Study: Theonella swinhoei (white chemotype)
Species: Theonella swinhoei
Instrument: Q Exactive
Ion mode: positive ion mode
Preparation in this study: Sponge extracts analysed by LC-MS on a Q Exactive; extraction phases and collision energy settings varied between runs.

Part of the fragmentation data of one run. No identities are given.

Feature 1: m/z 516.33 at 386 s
Tall [>30%]: 133.0859 153.0909
Medium [10-30%]: 177.1123 175.0757 173.0595 113.0603 154.0945
Short [<10%]: 134.0893 145.0862 109.0652

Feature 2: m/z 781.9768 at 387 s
Tall [>30%]: 133.0860
Medium [10-30%]: 177.1121 113.0600
Short [<10%]: 131.0703 145.0858 173.0597 134.0893 175.0752 117.0912 219.0999

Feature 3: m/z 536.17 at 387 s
Tall [>30%]: 299.0615 133.0860 239.1272
Medium [10-30%]: 167.0556 300.0620 344.9760 195.1017 369.1911 177.1121 359.0281

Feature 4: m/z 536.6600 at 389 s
Tall [>30%]: 133.0860 299.0613 239.1276
Medium [10-30%]: 300.0620 195.1017 167.0557 177.1119 344.9759 369.1908 301.0588

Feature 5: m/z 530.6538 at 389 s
Tall [>30%]: 133.0860 113.0600
Medium [10-30%]: 177.1122 114.0633
Short [<10%]: 145.0860 241.1434 131.0704 124.0808 134.0893 197.1170

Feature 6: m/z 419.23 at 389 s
Tall [>30%]: 417.2089
Medium [10-30%]: 89.0602
Short [<10%]: 225.1118 133.0859 181.1220 113.0600 149.0232 106.0522 103.0757 226.1152

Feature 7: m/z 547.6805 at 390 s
Tall [>30%]: 133.0860 114.0634
Medium [10-30%]: 177.1121 134.0895
Short [<10%]: 115.0654 145.0860 175.0753 157.0860 115.0756 469.1701

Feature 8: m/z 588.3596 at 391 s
Tall [>30%]: 133.0860
Medium [10-30%]: 157.0859 177.1122
Short [<10%]: 175.0754 134.0894 219.1010 158.0895 131.0708 293.1386 548.8132

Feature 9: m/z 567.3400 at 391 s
Tall [>30%]: 225.1120 133.0860 241.1432 197.1171
Medium [10-30%]: 239.1275 179.1066 153.0909 177.1122 181.0860 181.1222

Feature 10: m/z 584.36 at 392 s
Tall [>30%]: 241.1433 197.1173 133.0860 239.1277 153.0910
Medium [10-30%]: 179.1067 242.1468 195.1017 151.1118 177.1126

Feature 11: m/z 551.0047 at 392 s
Tall [>30%]: 133.0860 549.2877
Medium [10-30%]: 177.1121 225.1119
Short [<10%]: 145.0858 239.0945 124.0808 134.0896 131.0705 299.0603

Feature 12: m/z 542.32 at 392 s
Tall [>30%]: 113.0601
Medium [10-30%]: 133.0860 153.0910
Short [<10%]: 177.1122 241.1434 157.0860 197.1173 154.0943 131.0705 134.0893

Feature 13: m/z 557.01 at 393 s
Tall [>30%]: 153.0909 133.0859
Medium [10-30%]: 177.1121
Short [<10%]: 154.0943 131.0705 175.0963 134.0896 135.0805

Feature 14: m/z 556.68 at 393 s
Tall [>30%]: 153.0909 133.0860
Medium [10-30%]: 177.1122
Short [<10%]: 131.0704 175.0964 117.0915 135.0806 221.1385 197.1171

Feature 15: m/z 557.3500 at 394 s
Tall [>30%]: 153.0909 133.0860
Medium [10-30%]: 177.1121
Short [<10%]: 154.0940 131.0704 117.0918 134.0899 135.0809 175.0967 197.1177

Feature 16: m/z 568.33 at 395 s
Tall [>30%]: 225.1121 133.0860 241.1434 197.1173
Medium [10-30%]: 179.1066 153.0910 177.1123 181.1222 226.1153 163.0754

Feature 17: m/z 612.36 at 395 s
Tall [>30%]: 225.1120 133.0860 241.1433 285.0094 355.0697
Medium [10-30%]: 299.0615 239.0948 197.1172 356.0701 179.1067

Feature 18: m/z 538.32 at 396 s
Tall [>30%]: 241.1432 197.1172 239.1276 299.0614 133.0860
Medium [10-30%]: 195.1016 113.0600 179.1066 300.0619 167.0555

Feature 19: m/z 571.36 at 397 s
Tall [>30%]: 133.0860
Medium [10-30%]: 177.1121 167.0704 153.0910
Short [<10%]: 227.1280 229.1067 185.0807 225.1120 157.0859 134.0894

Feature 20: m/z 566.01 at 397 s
Tall [>30%]: 133.0860 225.1121 241.1433
Medium [10-30%]: 197.1173 239.1275 177.1123 153.0911 179.1065
Short [<10%]: 181.0860 145.0858

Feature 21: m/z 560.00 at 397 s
Tall [>30%]: 133.0860 153.0910 173.0597 175.0754
Medium [10-30%]: 177.1122 219.1013 217.0860 154.0947
Short [<10%]: 134.0894 174.0631

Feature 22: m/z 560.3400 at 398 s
Tall [>30%]: 133.0860 153.0910 173.0597 175.0754
Medium [10-30%]: 177.1123 219.1017 217.0859
Short [<10%]: 154.0946 124.0807 131.0703

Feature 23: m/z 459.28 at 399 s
Tall [>30%]: 113.0600 114.0633
Short [<10%]: 133.0859 115.0649 134.0896 115.0756 157.0860 177.1115

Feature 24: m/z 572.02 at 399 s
Tall [>30%]: 133.0859
Medium [10-30%]: 177.1122 239.1268 167.0703
Short [<10%]: 229.1066 185.0808 145.0860 157.0860 134.0894 124.0809

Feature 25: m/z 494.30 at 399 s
Tall [>30%]: 241.1432 197.1172 239.1276 113.0600 133.0860 195.1016
Medium [10-30%]: 179.1066 240.1310 151.1116
Short [<10%]: 177.0909

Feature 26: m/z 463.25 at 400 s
Tall [>30%]: 461.2351 359.0279
Medium [10-30%]: 133.0859 360.0284 225.1118 361.0257 167.0553
Short [<10%]: 149.0449 113.0600 106.0522

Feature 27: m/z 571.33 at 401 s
Tall [>30%]: 133.0860
Medium [10-30%]: 229.1070 177.1121 167.0704 185.0805 227.1284
Short [<10%]: 225.1120 157.0859 226.1153 134.0895

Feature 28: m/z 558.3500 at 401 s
Tall [>30%]: 153.0910 133.0860 173.0597
Medium [10-30%]: 177.1122 217.0861 154.0943
Short [<10%]: 329.1377 239.1273 131.0704 257.1161

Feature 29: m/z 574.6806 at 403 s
Tall [>30%]: 133.0860
Medium [10-30%]: 241.1433 229.1069 177.1123 167.0703 239.1274 197.1172 185.0807
Short [<10%]: 124.0808 145.0856

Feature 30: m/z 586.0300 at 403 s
Tall [>30%]: 133.0860 241.1433 197.1173
Medium [10-30%]: 157.0861 177.1119 153.0912 179.1065
Short [<10%]: 242.1461 173.0596 151.1118

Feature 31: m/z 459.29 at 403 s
Tall [>30%]: 113.0600 114.0633
Short [<10%]: 133.0859 115.0648 134.0893 157.0861 115.0755 177.1123 158.0892

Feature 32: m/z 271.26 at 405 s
Tall [>30%]: 209.1535 255.1587 153.0909 237.1483
Medium [10-30%]: 210.1567 256.1621
Short [<10%]: 191.1429 238.1516 219.1378 163.1479

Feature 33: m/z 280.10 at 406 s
Tall [>30%]: 149.0233 179.0001 160.9895
Medium [10-30%]: 176.9845 118.9428 136.9532 158.9739 113.0600
Short [<10%]: 150.0266 180.0026

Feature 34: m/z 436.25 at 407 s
Tall [>30%]: 225.1120
Medium [10-30%]: 181.0859 133.0860 226.1154 113.0600 163.0752
Short [<10%]: 227.1287 207.1015 197.1172 241.1432

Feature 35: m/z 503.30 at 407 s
Tall [>30%]: 113.0600 114.0633
Medium [10-30%]: 133.0860
Short [<10%]: 115.0642 134.0893 157.0860 177.1118 115.0756 158.0889

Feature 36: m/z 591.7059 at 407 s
Tall [>30%]: 133.0860 285.0089 355.0702
Medium [10-30%]: 177.1124 299.0615 239.0936 134.0897 418.9946
Short [<10%]: 175.0760 157.0861

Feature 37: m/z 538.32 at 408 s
Tall [>30%]: 241.1433 197.1172 239.1276 299.0614
Medium [10-30%]: 195.1016 133.0860 113.0601 179.1066 300.0619 167.0556

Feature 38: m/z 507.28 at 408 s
Tall [>30%]: 505.2615
Medium [10-30%]: 133.0859 225.1120 113.0600
Short [<10%]: 181.1222 106.0524 177.1125 163.0752 167.0699 137.0960

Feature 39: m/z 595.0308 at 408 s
Tall [>30%]: 593.3146 133.0860 285.0095 225.1121
Medium [10-30%]: 299.0617 177.1122 355.0697 239.0951 286.0098 287.0064

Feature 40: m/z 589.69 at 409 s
Tall [>30%]: 133.0860
Medium [10-30%]: 157.0856 177.1124
Short [<10%]: 175.0748 134.0897 131.0704 173.0597 536.2310 327.3844 219.1965

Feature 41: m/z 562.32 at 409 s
Tall [>30%]: 175.0755 173.0599 133.0861 219.1016
Medium [10-30%]: 369.1909 217.0862 177.1125 201.0910 176.0788 153.0911

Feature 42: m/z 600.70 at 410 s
Tall [>30%]: 153.0910 133.0860
Medium [10-30%]: 177.1124 329.1379
Short [<10%]: 239.1273 257.1169 167.0705 131.0704 255.1379 145.0858

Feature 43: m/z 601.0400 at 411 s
Tall [>30%]: 153.0910 133.0860
Medium [10-30%]: 329.1380 177.1122
Short [<10%]: 239.1274 257.1169 154.0942 167.0702 131.0704 134.0892

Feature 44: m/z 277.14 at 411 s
Tall [>30%]: 149.0233 176.9845 277.1408
Medium [10-30%]: 158.9739
Short [<10%]: 179.0001 177.9869 90.9482 160.9896 130.9792 188.9845

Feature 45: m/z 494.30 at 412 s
Tall [>30%]: 241.1432 197.1171 239.1275 133.0859 113.0600 195.1016
Medium [10-30%]: 179.1066 240.1308 151.1116
Short [<10%]: 177.0909

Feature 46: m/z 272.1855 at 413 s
Tall [>30%]: 209.1536 153.0910 255.1588
Medium [10-30%]: 237.1483 210.1569 191.1430
Short [<10%]: 107.0859 154.0943 163.1480 125.0963

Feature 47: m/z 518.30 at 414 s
Tall [>30%]: 175.0754 299.0615 173.0598 133.0860
Medium [10-30%]: 113.0601 219.1016 167.0558 344.9762 300.0621 201.0910

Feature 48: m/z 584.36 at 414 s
Tall [>30%]: 241.1432 197.1172 239.1277
Medium [10-30%]: 133.0860 153.0910 179.1066 242.1465 195.1016 151.1118 240.1311

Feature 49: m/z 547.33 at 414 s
Tall [>30%]: 114.0634 133.0860
Short [<10%]: 134.0890 115.0650 157.0859 177.1119 175.0748 158.0891 115.0756 178.1156

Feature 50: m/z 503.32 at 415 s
Tall [>30%]: 113.0600 114.0633
Short [<10%]: 133.0860 115.0647 134.0890 157.0856 177.1121 115.0757 158.0893

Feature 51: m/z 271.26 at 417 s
Tall [>30%]: 209.1535 255.1588 153.0909 237.1483
Medium [10-30%]: 210.1568 256.1621
Short [<10%]: 191.1430 238.1516 154.0943 219.1378

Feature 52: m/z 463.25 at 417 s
Tall [>30%]: 461.2353 359.0281 225.1120
Medium [10-30%]: 133.0860 360.0284 361.0259 167.0553 149.0448 463.2447 113.0600

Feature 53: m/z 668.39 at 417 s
Tall [>30%]: 369.1907 239.1276
Medium [10-30%]: 279.1587 370.1940 359.0283 325.1644 367.2124 251.1640 307.1535 195.1016

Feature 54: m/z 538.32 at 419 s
Tall [>30%]: 241.1432 239.1276 197.1172 299.0613
Medium [10-30%]: 195.1016 133.0860 113.0600 179.1066 300.0623 167.0556

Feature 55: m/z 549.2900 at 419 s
Tall [>30%]: 549.2881
Medium [10-30%]: 225.1120 133.0860
Short [<10%]: 181.1224 114.0634 163.0754 177.1128 223.0965 179.1065 369.1911

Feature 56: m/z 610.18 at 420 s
Tall [>30%]: 225.1121 133.0860 241.1433 355.0697 285.0095 239.1274 197.1173 299.0615 239.0949
Medium [10-30%]: 179.1066

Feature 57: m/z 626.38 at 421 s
Tall [>30%]: 241.1432 239.1276 197.1172 369.1906
Medium [10-30%]: 133.0860 179.1066 195.1016 279.1588 240.1309 370.1941

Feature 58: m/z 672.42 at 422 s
Tall [>30%]: 241.1433 197.1172 239.1277
Medium [10-30%]: 179.1066 242.1467 151.1118 195.1016
Short [<10%]: 240.1310 153.0910 198.1204

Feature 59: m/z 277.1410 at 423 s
Tall [>30%]: 149.0233 176.9845
Medium [10-30%]: 277.1408 158.9739 57.0707
Short [<10%]: 130.9792 179.0003 90.9482 188.9845 148.9910

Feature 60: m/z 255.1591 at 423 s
Tall [>30%]: 153.0910 209.1536
Medium [10-30%]: 107.0859 125.0963 191.1430 154.0943
Short [<10%]: 163.1481 210.1571 237.1484 255.1587

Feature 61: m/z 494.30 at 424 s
Tall [>30%]: 241.1432 197.1172 239.1276 113.0600 195.1016
Medium [10-30%]: 133.0860 179.1066 240.1311 151.1117
Short [<10%]: 177.0909

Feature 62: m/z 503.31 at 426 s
Tall [>30%]: 113.0601 114.0634
Short [<10%]: 133.0861 115.0650 134.0896 157.0854 158.0896 177.1122

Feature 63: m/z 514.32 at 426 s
Tall [>30%]: 113.0601
Medium [10-30%]: 173.0597 133.0860
Short [<10%]: 114.0633 217.0859 157.0860 153.0910 177.1121 171.0654 131.0704

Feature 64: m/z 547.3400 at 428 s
Tall [>30%]: 114.0634 133.0859
Medium [10-30%]: 134.0894
Short [<10%]: 115.0651 157.0858 177.1124 175.0759 158.0894 115.0751 178.1158

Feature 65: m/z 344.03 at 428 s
Tall [>30%]: 98.9846 174.9922
Medium [10-30%]: 89.0603
Short [<10%]: 133.0861 176.9890 250.9999 175.0752 252.9969 113.0601 195.1017

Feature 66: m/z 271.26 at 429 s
Tall [>30%]: 209.1537 255.1589 153.0910 237.1484
Medium [10-30%]: 210.1569 256.1623
Short [<10%]: 191.1431 238.1517 219.1381 154.0943

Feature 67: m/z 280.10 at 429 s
Tall [>30%]: 149.0234 179.0002 160.9896
Medium [10-30%]: 176.9847 158.9740 118.9429 136.9533
Short [<10%]: 150.0267 113.0601 180.0026

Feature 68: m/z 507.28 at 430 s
Tall [>30%]: 505.2616
Medium [10-30%]: 225.1119 133.0860
Short [<10%]: 113.0600 163.0751 181.0857 227.1286 169.0493 137.0962 135.0805

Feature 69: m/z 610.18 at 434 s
Tall [>30%]: 225.1120 355.0697 285.0094 133.0860 241.1433 239.0948 299.0616 239.1273 197.1173
Medium [10-30%]: 356.0704

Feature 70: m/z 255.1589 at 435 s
Tall [>30%]: 153.0910 209.1536
Medium [10-30%]: 107.0859 191.1431 125.0963 255.1587 154.0943 210.1570
Short [<10%]: 163.1480 237.1484

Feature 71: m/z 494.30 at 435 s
Tall [>30%]: 241.1432 197.1172 239.1277 195.1016
Medium [10-30%]: 113.0600 133.0860 179.1066 240.1311 151.1117
Short [<10%]: 177.0908

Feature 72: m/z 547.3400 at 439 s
Tall [>30%]: 114.0634 133.0861
Short [<10%]: 115.0651 157.0858 134.0897 158.0897 177.1125 115.0754 475.8344 471.5036

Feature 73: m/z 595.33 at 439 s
Tall [>30%]: 593.3146
Medium [10-30%]: 225.1121 133.0860
Short [<10%]: 285.0094 181.1223 299.0616 355.0699 239.0945 286.0097 369.1906

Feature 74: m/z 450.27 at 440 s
Tall [>30%]: 241.1432 197.1172 239.1277 195.1017
Medium [10-30%]: 113.0600 133.0860 179.1066 240.1311
Short [<10%]: 106.0523 151.1117

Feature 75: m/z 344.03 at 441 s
Tall [>30%]: 98.9847 174.9922
Medium [10-30%]: 89.0603
Short [<10%]: 176.9891 133.0861 251.0000 252.9971 175.0753 116.9951 113.0602

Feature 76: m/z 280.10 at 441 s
Tall [>30%]: 149.0234 179.0002 160.9895
Medium [10-30%]: 176.9846 158.9739 136.9533 118.9428 150.0267
Short [<10%]: 113.0601 226.8934

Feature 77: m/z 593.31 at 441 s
Tall [>30%]: 593.3146
Medium [10-30%]: 285.0095 225.1120 133.0860 181.1223 355.0697 299.0615
Short [<10%]: 239.0948 286.0097 303.0201

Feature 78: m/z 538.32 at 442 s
Tall [>30%]: 241.1433 239.1277 197.1173 299.0616
Medium [10-30%]: 113.0601 195.1017 300.0620 167.0557 179.1067 301.0591

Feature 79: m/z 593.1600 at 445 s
Tall [>30%]: 225.1119 285.0093 181.1222 133.0860 355.0696 299.0614 239.0947
Medium [10-30%]: 286.0097 356.0702 303.0199

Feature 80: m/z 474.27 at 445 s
Tall [>30%]: 175.0754 133.0860 173.0598
Medium [10-30%]: 105.0339 219.1016 113.0601 201.0909 177.1124 176.0789
Short [<10%]: 217.0858

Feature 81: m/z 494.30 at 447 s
Tall [>30%]: 241.1432 197.1172 239.1277 113.0600 195.1016
Medium [10-30%]: 133.0860 179.1066 240.1311 151.1116
Short [<10%]: 177.0909

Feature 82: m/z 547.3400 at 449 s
Tall [>30%]: 114.0634 133.0860
Medium [10-30%]: 134.0895
Short [<10%]: 115.0653 157.0859 177.1123 115.0758 158.0897 178.1150 517.1265

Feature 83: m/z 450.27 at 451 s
Tall [>30%]: 241.1432 197.1172 239.1276 195.1016
Medium [10-30%]: 113.0600 133.0860 179.1066 240.1310 98.9846
Short [<10%]: 151.1118

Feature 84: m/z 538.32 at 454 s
Tall [>30%]: 241.1433 239.1278 197.1173 299.0616
Medium [10-30%]: 195.1017 300.0620 167.0556 179.1066 113.0600 133.0860

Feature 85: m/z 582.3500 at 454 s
Tall [>30%]: 241.1432 239.1277 197.1172
Medium [10-30%]: 195.1017 179.1067 133.0860 240.1312 151.1117
Short [<10%]: 177.0909 149.0961

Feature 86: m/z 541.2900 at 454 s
Tall [>30%]: 241.1433 197.1173 113.0601
Medium [10-30%]: 179.1067 133.0860 242.1468 173.0597 198.1207 151.1117
Short [<10%]: 239.1277

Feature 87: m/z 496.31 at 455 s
Tall [>30%]: 241.1434 197.1173 239.1277 113.0601
Medium [10-30%]: 133.0860 179.1067 195.1018 242.1468 151.1117 198.1207

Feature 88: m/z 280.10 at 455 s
Tall [>30%]: 149.0235 179.0002
Medium [10-30%]: 176.9846 160.9896
Short [<10%]: 150.0267 158.9740 118.9429 136.9533 113.0601 190.0287

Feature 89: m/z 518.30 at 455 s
Tall [>30%]: 299.0614 175.0754 173.0597 133.0860 167.0555
Medium [10-30%]: 344.9760 300.0619 219.1015 149.0449 239.0946

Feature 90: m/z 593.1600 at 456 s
Tall [>30%]: 285.0094 355.0697 225.1121 133.0860 299.0615 239.0948
Medium [10-30%]: 286.0099 356.0705 418.9943 167.0556

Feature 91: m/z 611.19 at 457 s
Tall [>30%]: 225.1121 355.0697 285.0095 609.2884 133.0860 299.0616
Medium [10-30%]: 239.0949 241.1434 356.0704 239.1275

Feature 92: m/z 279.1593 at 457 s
Tall [>30%]: 149.0235 179.0003
Medium [10-30%]: 118.9430 176.9847 160.9896 136.9533 57.0708 158.9740
Short [<10%]: 150.0268 90.9483

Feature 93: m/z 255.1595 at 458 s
Tall [>30%]: 153.0911 209.1537
Medium [10-30%]: 89.0603 255.1585 57.0708 98.9847 191.1431 107.0860 109.1016 123.1171

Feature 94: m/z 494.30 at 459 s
Tall [>30%]: 241.1434 197.1174 239.1278 195.1017
Medium [10-30%]: 113.0601 133.0861 179.1067 240.1313
Short [<10%]: 151.1119 177.0909

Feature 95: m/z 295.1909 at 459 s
Tall [>30%]: 168.1146 295.1903 173.0600 193.1227 205.1953 121.1015 283.0303
Medium [10-30%]: 249.1850 105.0338 163.1478

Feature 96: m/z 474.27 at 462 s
Tall [>30%]: 175.0755 133.0861 173.0599
Medium [10-30%]: 219.1018 105.0339 113.0601 177.1124 201.0911 176.0788
Short [<10%]: 217.0860

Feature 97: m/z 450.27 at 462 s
Tall [>30%]: 241.1432 197.1172 239.1276 195.1016
Medium [10-30%]: 113.0600 179.1066 133.0860 98.9847 240.1312
Short [<10%]: 151.1118

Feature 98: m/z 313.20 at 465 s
Tall [>30%]: 295.1904
Medium [10-30%]: 113.0601 168.1146 296.1938 205.1952 69.0343 193.1225 249.1850 91.0547 277.1798

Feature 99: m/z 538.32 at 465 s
Tall [>30%]: 241.1433 239.1277 197.1173 299.0616
Medium [10-30%]: 195.1017 179.1067 300.0620 113.0600 133.0860 167.0557

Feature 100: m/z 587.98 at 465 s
Tall [>30%]: 133.0860 157.0860
Medium [10-30%]: 177.1123
Short [<10%]: 134.0892 131.0705 245.1387 158.0896 175.0971 178.1153
